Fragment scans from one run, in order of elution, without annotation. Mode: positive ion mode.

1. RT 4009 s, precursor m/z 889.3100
871.0861:100 871.9772:74 812.9088:18 831.0183:13 575.7014:12 776.8909:12 592.6493:11 873.0513:11 668.9932:11 853.6285:11 829.8771:11 550.7465:10 630.7095:10 589.5621:9 829.1143:9 604.7689:9 801.6167:9 569.4270:8 742.8754:8 843.8015:8 624.5264:8 578.5974:8 629.5617:8 764.1232:8 632.5747:8 825.1206:8 498.3155:7 743.9719:7 590.6158:7 574.8055:7 810.9563:7 606.8859:7 717.8638:7 688.9316:7 658.6860:7 628.8711:6

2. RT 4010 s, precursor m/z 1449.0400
873.5863:100 874.6219:72 853.6537:49 855.8235:49 849.6998:44 871.8625:44 848.7780:41 872.6888:33 899.6077:32 875.6503:28 856.7560:26 847.7562:26 574.6569:26 827.6743:25 882.6605:24 600.6901:24 575.6926:23 602.6908:22 846.8304:21 854.6624:19 845.5117:18 876.5698:16 900.6787:15 860.8335:15 601.7111:15 1194.9413:13 603.9180:12 573.6362:12 577.7333:10 828.5385:10 1304.8615:10 940.8303:9 850.6862:9 832.9325:8 551.5496:7 1432.3536:7

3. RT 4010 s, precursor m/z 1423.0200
850.6478:100 848.6256:75 849.6917:70 847.6853:65 876.7725:34 574.5461:26 576.5834:22 1405.5912:18 820.6694:18 821.7465:16 547.7131:13 1404.7883:13 874.9584:11 575.5739:11 875.8422:11 877.9393:11 873.8732:10 602.7599:10 577.7074:10 1173.3057:10 1365.4874:10 1267.4270:10 1363.4138:9 818.9556:8 1367.5698:7 819.8358:7 588.7050:7 828.7075:6 573.5457:6 1359.2488:6 822.7192:6 829.5004:5 804.5190:5 899.8086:5 691.5662:5 1142.2471:5

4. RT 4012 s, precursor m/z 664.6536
608.4961:100 646.7434:54 552.4799:13 607.5795:13 629.6459:9 647.7189:7 606.9324:4 645.9595:4 551.3919:3 628.8069:3 609.4288:3

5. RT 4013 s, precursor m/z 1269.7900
1106.8701:100 1251.8295:83 1210.1093:65 1107.9020:56 638.5905:47 685.4710:44 1209.0746:42 693.8213:40 1225.4408:40 1194.6062:30 927.0060:29 932.0721:29 629.5847:28 706.5839:27 492.5614:26 1252.7444:25 1045.0593:25 711.7336:24 1003.0345:23 695.9526:22 613.6776:21 1003.9753:21 665.5150:21 945.9153:21 666.6016:20 658.8347:20 1042.1743:19 1032.0031:19 639.3792:19 667.7230:18 1198.9598:18 683.6405:17 686.2784:17 669.6990:17 610.4324:17 708.6879:17

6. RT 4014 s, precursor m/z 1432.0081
1414.3181:100 855.8120:39 1402.9449:30 899.8435:29 575.7429:28 1400.5813:27 826.8007:27 1250.3030:26 701.0676:26 844.9246:24 1229.0426:23 853.7095:22 829.7319:22 878.8195:21 839.7953:20 751.7848:19 979.0239:19 1059.0005:19 1290.2396:19 409.1794:18 827.8627:18 1171.3804:18 1286.3264:17 1301.1357:16 1414.9584:15 870.7100:15 625.5807:14 797.0266:14 1163.9796:13 1060.0684:13 1231.5624:13 731.7076:13 805.9939:13 1205.9883:12 877.8685:12 1093.9894:11

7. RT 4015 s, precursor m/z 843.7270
183.9976:100 825.7910:40 658.7340:13

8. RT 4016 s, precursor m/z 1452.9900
877.6310:100 849.5848:96 878.5985:69 850.6096:56 603.6484:41 575.5963:36 604.6377:24 576.6108:19 876.7275:5 851.6199:4 859.7075:3 831.6090:3 832.5961:3 875.5654:2 879.7020:2 602.7109:2

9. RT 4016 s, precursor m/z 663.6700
607.4510:100 551.3885:15 645.7893:15 608.2749:5 644.9668:3 646.7680:2

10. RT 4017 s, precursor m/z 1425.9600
849.6194:100 851.6555:90 850.6531:56 877.6359:41 575.5938:38 823.6262:34 577.6389:31 576.6382:20 603.6633:17 549.6631:14 878.6360:7 822.5812:5 831.6724:4 833.7233:4 879.7244:3 821.5984:3 604.6833:3 832.6791:2 805.6836:2

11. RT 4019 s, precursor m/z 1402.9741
1386.4154:100 1385.3678:50 854.7120:40 779.6860:37 826.7692:33 1371.7360:33 825.5884:33 801.5122:29 1140.2891:29 550.7621:29 701.9474:28 645.3664:28 798.6854:28 1071.1211:26 723.7094:25 832.0342:25 1160.2916:24 1097.9506:23 642.6299:22 817.6886:21 1187.0560:20 800.8651:20 1330.1592:19 549.7970:18 576.6163:18 1288.0477:17 1103.0596:17 729.9435:16 819.6990:16 551.8131:16 1163.3384:15 1309.0627:14 940.3102:14 1156.1455:13 577.4091:12 677.6763:12

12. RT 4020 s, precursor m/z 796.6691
778.7872:100 763.6398:33 655.7445:29 779.6731:23 740.8174:16 709.8557:14 184.1628:8 737.7026:8 656.8188:8 684.7017:8 475.3779:8 736.9872:7 747.6338:7 698.8506:7 679.9089:6 738.8958:6 761.7015:6 629.6542:5 739.8855:5 760.9060:5 751.6328:5 422.4919:5 723.8525:4 523.6074:4 670.8959:4 531.9515:4 610.6999:3 419.3302:3 742.9230:3 560.7842:3 214.2080:3 418.7094:3 720.7090:3 594.8827:3 616.6981:3 753.6641:3

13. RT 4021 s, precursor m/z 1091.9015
1060.0243:100 505.4402:54 587.5945:26 1019.9816:14 332.3425:10 473.4063:9 487.4653:8 488.4448:7 433.3727:6 825.7678:6 1043.0651:6 532.3882:6 728.7604:4 533.4147:4 456.3952:4 292.2810:4 1060.8558:3 335.3737:3

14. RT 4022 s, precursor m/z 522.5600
504.6574:100 300.4093:89

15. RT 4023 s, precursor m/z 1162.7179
1131.1829:100 1144.8077:31 325.3261:30 989.7594:27 602.6445:27 576.5546:24 665.4641:23 415.3602:19 601.9067:19 575.5206:18 573.5463:18 1001.2313:17 1050.1649:17 559.5605:16 587.5527:16 1051.2146:15 677.4666:15 911.6647:14 781.6384:13 1145.4855:13 560.5442:13 769.6340:12 833.8704:12 429.3241:12 658.8038:11 557.6033:11 1067.9319:11 558.7738:10 339.3010:10 1127.0398:10 561.5118:10 509.5204:9 379.3897:9 533.4720:9 623.9258:9 532.4803:9

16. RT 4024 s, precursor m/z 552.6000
533.7751:100 534.7847:22

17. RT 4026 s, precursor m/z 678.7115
660.7927:100 661.8152:15 352.4024:5 659.8901:3 642.8538:2

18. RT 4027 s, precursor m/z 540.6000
521.8012:100 522.7903:13

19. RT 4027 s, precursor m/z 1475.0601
899.5812:100 900.5740:89 871.5873:88 872.5806:81 853.5944:66 882.6914:63 881.6230:48 854.6367:42 603.7778:18 575.6499:17 604.6995:14 576.7336:13 1457.1671:12 1192.9316:7 873.6597:7 874.6069:6 717.6173:6 898.6396:6 1220.7556:4 846.5048:4 876.7050:4 745.6223:4 855.8784:4 751.7485:3 599.5629:3 718.6974:3 902.3960:3 297.1384:3 1415.6010:3 590.3550:3 712.8071:2 1219.4674:2 618.4801:2 856.7050:2 1414.5864:2

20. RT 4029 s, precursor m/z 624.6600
624.6655:100 324.3334:16 268.2711:13 368.3878:12 267.2674:8 325.3365:8 323.3299:7 300.2891:5 269.2739:4 282.2785:3 340.3569:3 300.3249:2 352.3923:2 296.3296:2 356.3878:2 606.6630:2 606.6055:1 328.3201:1 310.3092:1 312.3267:1 95.0854:1 357.3914:1

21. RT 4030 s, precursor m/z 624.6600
368.3633:100 324.3979:54 606.7705:48 323.2866:32 268.1972:31 267.2663:24 340.4095:23 588.7434:16 356.3757:11 269.2989:11 357.4244:8 605.7617:8 328.3399:5 352.3894:5 282.2934:5 326.1430:3 302.3091:3 607.8376:3 568.5925:3 589.7300:3 590.8251:2 578.7540:2

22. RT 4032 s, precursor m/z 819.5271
463.5207:100 445.5197:55 801.9056:21 802.6398:19 322.0119:16 800.9033:16 634.7811:13 184.0684:8 633.8452:5 462.5290:4 721.7832:4 534.3531:3 763.6836:2 745.9264:2 464.2880:2 553.5367:2 759.9980:2 761.9518:2

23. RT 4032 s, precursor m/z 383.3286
365.3716:100 327.1043:15 157.0103:14 366.3177:9 247.2261:7 253.2549:7 163.1730:7 239.2009:7 81.0992:6 213.1468:6 171.1030:5 323.3144:5 191.2164:5 245.2495:4 107.0815:4 189.2446:4 285.3338:3 159.1098:3 176.9915:3 301.3185:3 267.1540:3 151.1862:3 243.1859:3 281.2694:3 217.2414:3 283.3388:2 309.3052:2 175.0709:2 279.3229:2 340.2071:2

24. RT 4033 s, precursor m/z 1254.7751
1236.7292:100 665.5796:91 654.5552:69 1081.7915:67 768.9861:63 533.4077:59 353.2430:55 587.5269:51 457.4639:51 325.2486:51 625.5322:50 429.4088:49 653.6703:48 1003.7231:48 561.3649:44 651.5759:41 455.2782:40 1195.1696:38 667.7156:37 351.1373:36 795.7345:36 691.7452:35 668.6013:34 1093.1508:33 559.4228:33 652.7035:32 597.4541:31 613.4233:27 483.1830:27 637.6068:26 693.7200:25 750.8921:25 717.5754:24 1223.1240:23 694.7142:23 663.3795:21

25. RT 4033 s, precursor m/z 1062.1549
538.5903:100 524.5753:99 296.3302:17 268.2991:10 282.3147:9 520.5799:5 506.5645:5

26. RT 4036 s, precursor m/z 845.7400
184.0224:100 660.7847:53 827.8710:35 704.7867:17 185.0985:6 589.6675:4 826.9932:4 659.8534:3 787.7351:3 785.8376:3 828.9896:2

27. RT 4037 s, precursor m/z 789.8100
184.0782:100 771.9210:77 604.6870:43 772.8267:23 770.9419:21 185.1042:15 364.3643:12 520.6649:10 733.8208:9 546.7037:8 492.5749:8 548.6581:8 729.9607:8 731.8478:7 392.4478:7 574.7585:7 757.9011:7 365.3090:7 754.0403:7 754.9183:5 518.4913:5 393.4567:5 676.8950:5 545.6360:5 603.7975:5 713.9506:4 519.5528:4 185.9191:4 547.7167:4 553.8524:4 517.4698:3 658.8776:3 493.5698:3 715.8188:3 732.8247:3 701.9359:3

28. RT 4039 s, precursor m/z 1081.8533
1064.2515:100 1063.2012:52 1050.1475:47 781.6232:36 1021.9163:32 603.6718:27 604.6833:21 1024.2289:19 540.6617:19 743.8722:18 1020.3610:18 473.4903:18 505.4835:17 520.5983:17 521.4097:15 479.5137:15 507.4680:15 476.5149:14 519.3816:13 504.4323:12 1046.2747:11 970.0990:11 539.6309:11 523.5419:10 1049.2981:10 968.9136:10 501.5226:9 534.6571:9 576.6638:9 1065.1633:9 541.7676:9 755.9895:9 978.0687:8 477.4247:8 893.9679:8 669.6255:8

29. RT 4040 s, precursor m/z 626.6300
369.3914:100 370.3945:71 368.3880:45 608.6179:19 607.6605:13 353.3967:11 297.3342:9 296.3301:8 301.2926:7 352.3929:7 283.2822:5 300.2897:5 590.6096:4 357.3904:4 301.3280:3 282.2796:3 302.2953:3 300.3251:3

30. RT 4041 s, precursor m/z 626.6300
370.4512:100 607.8247:40 608.7632:27 301.3560:12 300.3282:9 371.0616:5 283.3289:3

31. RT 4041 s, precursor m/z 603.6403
265.2296:100 585.6215:87 321.3315:25 529.5910:19 584.8259:11 586.7100:10 547.6428:9 545.6813:8 165.1475:8 477.5506:8 151.1382:7 561.7242:7 567.7000:7 149.0753:7 135.1162:6 163.0815:6 393.4561:5 137.1364:5 323.3652:5 543.6641:5 519.5858:5 449.5363:4 505.6742:4 557.6952:4 267.1209:4 365.4124:4 351.3986:4 319.3700:4 533.6767:4 266.1720:3 407.3398:3 337.3619:3 191.1497:3 333.3465:3 153.1334:3 501.7539:3

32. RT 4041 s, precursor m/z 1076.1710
538.5905:100 552.6056:24 524.5753:23 551.5938:4 525.5789:3 296.3304:3

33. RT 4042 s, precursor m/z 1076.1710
538.6843:100 552.7006:26 524.6839:25 525.7057:5 551.7147:5 550.7262:3 539.7467:2

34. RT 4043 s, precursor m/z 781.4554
407.3971:100 763.8159:53 389.4254:41 764.6475:27 762.8511:25 725.7208:19 721.6759:15 340.0013:15 390.3071:13 724.7159:12 722.6547:11 391.3578:9 723.7510:7 745.8055:6 598.5642:4 746.7169:4 737.7385:3 597.6839:3 721.0444:3 749.7736:3 406.1889:3 392.4541:3 656.8151:3 657.8190:3 634.9006:2 738.8711:2 424.4804:2 639.8049:2 635.9291:2 744.7676:2 524.7181:2

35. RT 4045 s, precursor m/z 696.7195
678.8339:100 454.4583:79 677.7966:21 468.4901:20 397.4181:9 424.4731:9 662.8209:8 679.7402:7 396.3905:7 368.4188:6 425.4502:6 661.8688:5 455.2441:5 640.5508:5 660.8425:4 565.6996:4 355.4182:4 564.6887:4 636.7518:3 438.5141:3 639.6319:3 340.3966:3 650.8356:3 409.1382:2 496.5635:2 220.0396:2 550.6911:2 339.3568:2 622.7319:2 638.8447:2

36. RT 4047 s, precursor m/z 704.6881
686.8073:100 687.6860:9 685.9640:6 184.0067:6 364.3579:3 365.2931:3 648.6746:3 644.7136:2 646.8430:2 668.7940:2

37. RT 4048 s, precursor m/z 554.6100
554.6138:100 297.3343:92 296.3311:68 535.6006:36 298.3378:14 536.6044:13 301.3294:11 300.3258:9 283.3191:4 282.3155:3 325.3657:2

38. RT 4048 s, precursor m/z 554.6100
535.9601:100 537.0963:7

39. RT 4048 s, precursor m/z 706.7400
688.8462:100 689.7888:33 184.0337:21 687.9661:12 648.7487:8 670.7415:4 650.7262:4 646.8164:4 660.8770:4 421.4424:3 184.9382:3 671.7977:3 398.4525:3 424.4666:3 580.4421:2 674.8519:2 590.3198:2 356.3984:2

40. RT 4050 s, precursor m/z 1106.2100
553.6091:100 554.6122:51 552.6058:49 296.3302:4 297.3346:2

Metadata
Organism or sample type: Homo sapiens
Instrument: LTQ Orbitrap Velos
Preparation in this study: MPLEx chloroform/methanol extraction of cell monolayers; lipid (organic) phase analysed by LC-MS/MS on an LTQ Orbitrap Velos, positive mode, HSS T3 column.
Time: 48 h
Method: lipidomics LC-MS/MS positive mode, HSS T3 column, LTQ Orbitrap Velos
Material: primary human airway epithelial cells
Treatment: mock infection
Study: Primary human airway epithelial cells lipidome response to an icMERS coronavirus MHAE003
